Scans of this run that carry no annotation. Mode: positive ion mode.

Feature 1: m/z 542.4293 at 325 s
114.0668 (34%), 165.0933 (5%), 196.9729 (2%), 222.9943 (7%), 225.0073 (26%), 235.0272 (12%), 253.0408 (18%), 447.1356 (8%), 477.2927 (3%), 495.3020 (9%), 507.3337 (53%), 542.4324 (100%)

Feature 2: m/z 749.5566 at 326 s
184.0739 (2%), 185.0766 (1%), 528.4771 (1%), 566.4879 (18%), 652.4747 (1%), 690.4811 (26%), 690.5746 (1%), 691.5638 (8%), 711.5399 (1%), 719.5246 (1%), 749.5541 (100%)

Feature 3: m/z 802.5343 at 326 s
146.9808 (1%), 184.0724 (1%), 518.2683 (1%), 597.4893 (2%), 619.4678 (11%), 743.4600 (12%), 802.5323 (100%)

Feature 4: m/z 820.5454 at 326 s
59.0634 (2%), 184.0746 (2%), 429.2325 (1%), 430.2362 (2%), 469.3527 (2%), 469.3738 (1%), 489.2364 (1%), 637.4746 (12%), 675.4764 (1%), 733.5280 (1%), 761.4054 (1%), 761.4260 (2%), 761.4694 (10%), 762.6158 (1%), 802.5326 (1%), 817.9504 (1%), 820.5417 (100%)

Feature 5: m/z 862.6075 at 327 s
184.0738 (12%), 413.2721 (2%), 414.2633 (4%), 601.5160 (3%), 602.5304 (7%), 731.5454 (2%), 775.5482 (5%), 775.5775 (5%), 777.5252 (3%), 802.5104 (2%), 804.5534 (100%), 862.6069 (29%)

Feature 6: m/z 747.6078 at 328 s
184.0729 (36%), 575.4974 (2%), 689.5606 (46%), 729.5834 (3%), 741.5497 (2%), 747.5997 (100%)

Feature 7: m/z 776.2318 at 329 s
147.0664 (1%), 149.0454 (1%), 184.0726 (1%), 207.0321 (2%), 221.0849 (1%), 223.0634 (7%), 267.0000 (8%), 281.0515 (20%), 297.0824 (6%), 341.0190 (19%), 355.0710 (43%), 371.1017 (47%), 389.1129 (3%), 415.0362 (3%), 429.0888 (25%), 445.1201 (27%), 503.1083 (19%), 519.1393 (7%), 571.4806 (1%), 593.4526 (14%), 717.4460 (15%), 741.1926 (19%), 776.2310 (100%)

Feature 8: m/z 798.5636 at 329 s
149.0242 (3%), 167.0339 (1%), 184.0732 (13%), 261.1477 (1%), 279.1584 (2%), 391.2852 (18%), 408.3066 (1%), 615.4718 (2%), 713.5252 (1%), 739.4677 (2%), 752.5104 (1%), 754.4998 (1%), 754.5204 (1%), 754.5572 (1%), 780.5789 (1%), 798.5614 (100%)

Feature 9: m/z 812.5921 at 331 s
184.0730 (12%), 627.5259 (3%), 752.5163 (3%), 754.5364 (100%), 812.5864 (27%)

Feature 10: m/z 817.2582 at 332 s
184.0731 (9%), 730.5349 (100%), 817.2585 (17%)

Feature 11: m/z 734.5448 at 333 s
184.0734 (12%), 185.0768 (2%), 186.0777 (3%), 187.0804 (2%), 327.0817 (2%), 344.2183 (1%), 429.3822 (1%), 536.4982 (1%), 554.5214 (3%), 557.1650 (2%), 572.5240 (6%), 593.4737 (1%), 593.5157 (1%), 609.2583 (2%), 616.1770 (18%), 674.1948 (1%), 674.2232 (1%), 674.2462 (1%), 675.5015 (2%), 675.5234 (1%), 675.5613 (1%), 676.5357 (1%), 716.5804 (2%), 717.5168 (1%), 730.5459 (1%), 731.5609 (1%), 734.5533 (100%)

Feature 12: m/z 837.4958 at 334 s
165.0921 (4%), 166.0932 (1%), 184.0736 (1%), 413.2686 (3%), 429.3708 (2%), 429.3908 (1%), 430.3786 (3%), 446.4097 (1%), 447.3436 (3%), 447.3905 (1%), 490.2932 (2%), 547.4752 (1%), 569.4575 (4%), 652.5387 (4%), 693.4453 (8%), 752.5215 (44%), 778.4851 (1%), 778.5527 (2%), 779.5383 (5%), 793.4935 (1%), 793.5266 (3%), 802.5417 (1%), 819.5687 (1%), 837.4969 (100%)

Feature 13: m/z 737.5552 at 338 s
184.0717 (1%), 554.4904 (13%), 678.4829 (23%), 737.5541 (100%)

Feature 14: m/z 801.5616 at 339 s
184.0737 (62%), 185.0760 (8%), 219.1738 (100%), 601.5175 (6%), 756.5474 (13%), 757.5508 (6%), 780.5461 (4%), 784.5349 (16%)

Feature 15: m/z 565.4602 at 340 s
59.0632 (19%), 133.1042 (2%), 175.1449 (4%), 187.1460 (3%), 370.3551 (2%), 429.3742 (22%), 489.3934 (67%), 565.4529 (100%)

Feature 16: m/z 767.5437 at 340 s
146.9817 (2%), 184.0741 (20%), 584.4966 (4%), 584.5157 (2%), 595.4674 (13%), 708.4945 (8%), 714.5134 (3%), 719.4709 (9%), 756.5507 (100%), 757.5615 (8%), 767.5494 (87%)

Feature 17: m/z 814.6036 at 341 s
184.0739 (12%), 631.4736 (3%), 755.4597 (5%), 756.5543 (100%), 814.6024 (17%)

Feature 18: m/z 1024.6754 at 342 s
264.2691 (5%), 502.4967 (4%), 502.5252 (4%), 520.5044 (36%), 520.5265 (7%), 538.5110 (5%), 725.5710 (11%), 778.5461 (19%), 844.5951 (3%), 844.6156 (6%), 1006.6555 (50%), 1024.6672 (100%)

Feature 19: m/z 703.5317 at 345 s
86.0980 (5%), 125.0000 (11%), 166.0629 (2%), 184.0728 (100%), 184.8557 (4%), 184.9613 (6%), 185.1670 (4%), 685.5636 (20%), 701.3309 (8%)

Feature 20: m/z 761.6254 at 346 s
184.0737 (26%), 703.5754 (100%), 761.6144 (20%)

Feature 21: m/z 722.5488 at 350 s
184.0734 (5%), 185.0745 (1%), 264.2630 (1%), 280.2648 (1%), 462.7967 (1%), 502.4979 (5%), 503.4995 (1%), 503.5178 (1%), 520.5117 (4%), 521.5255 (1%), 581.4990 (2%), 682.4319 (1%), 682.4552 (1%), 693.0096 (6%), 705.4867 (1%), 720.2660 (1%), 722.5491 (100%)

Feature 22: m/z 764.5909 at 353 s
184.0738 (29%), 623.5025 (18%), 706.5381 (100%)

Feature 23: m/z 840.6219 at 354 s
184.0738 (15%), 782.5693 (100%)

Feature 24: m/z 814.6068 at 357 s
184.0739 (25%), 341.3062 (3%), 342.3108 (4%), 627.5334 (12%), 628.5389 (12%), 629.5404 (78%), 673.5165 (10%), 756.5529 (100%)

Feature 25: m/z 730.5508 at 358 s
86.0984 (2%), 125.0004 (6%), 184.0733 (100%), 185.0764 (38%), 712.5839 (12%), 728.2588 (5%)

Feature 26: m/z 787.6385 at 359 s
184.0733 (39%), 185.0770 (4%), 646.4848 (6%), 668.4926 (4%), 727.5694 (7%), 728.4707 (6%), 729.5903 (100%)

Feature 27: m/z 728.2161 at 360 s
59.0663 (8%), 184.0729 (8%), 544.4980 (4%), 544.5244 (8%), 545.4601 (4%), 545.5041 (29%), 545.5233 (11%), 668.4955 (28%), 669.4962 (100%), 728.2095 (61%)

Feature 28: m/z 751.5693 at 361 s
450.2864 (1%), 566.5229 (1%), 568.5065 (12%), 692.4980 (19%), 733.5767 (2%), 751.5685 (100%)

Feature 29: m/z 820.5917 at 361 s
124.9978 (1%), 184.0730 (17%), 185.0750 (1%), 198.0907 (1%), 627.5433 (1%), 732.5140 (1%), 732.5504 (3%), 733.5550 (24%), 806.5569 (1%), 812.5672 (2%), 812.6158 (1%), 820.5859 (100%)

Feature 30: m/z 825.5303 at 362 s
184.0725 (30%), 367.1965 (14%), 419.2495 (5%), 478.3300 (100%), 479.3332 (8%), 491.2572 (5%), 514.2888 (8%), 550.2549 (5%), 550.3298 (87%), 551.3260 (8%), 569.3080 (7%), 623.5023 (34%), 661.4092 (11%), 697.4199 (35%), 712.2654 (10%), 767.5717 (13%), 785.4434 (18%), 806.5690 (59%), 807.5720 (32%), 807.6086 (8%), 808.5775 (7%), 809.5990 (6%), 810.5894 (5%), 822.9064 (8%)

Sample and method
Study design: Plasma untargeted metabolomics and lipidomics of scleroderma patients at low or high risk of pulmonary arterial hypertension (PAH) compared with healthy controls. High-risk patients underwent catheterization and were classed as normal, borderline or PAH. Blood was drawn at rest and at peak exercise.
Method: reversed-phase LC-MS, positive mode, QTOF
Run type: pooled QC
Project: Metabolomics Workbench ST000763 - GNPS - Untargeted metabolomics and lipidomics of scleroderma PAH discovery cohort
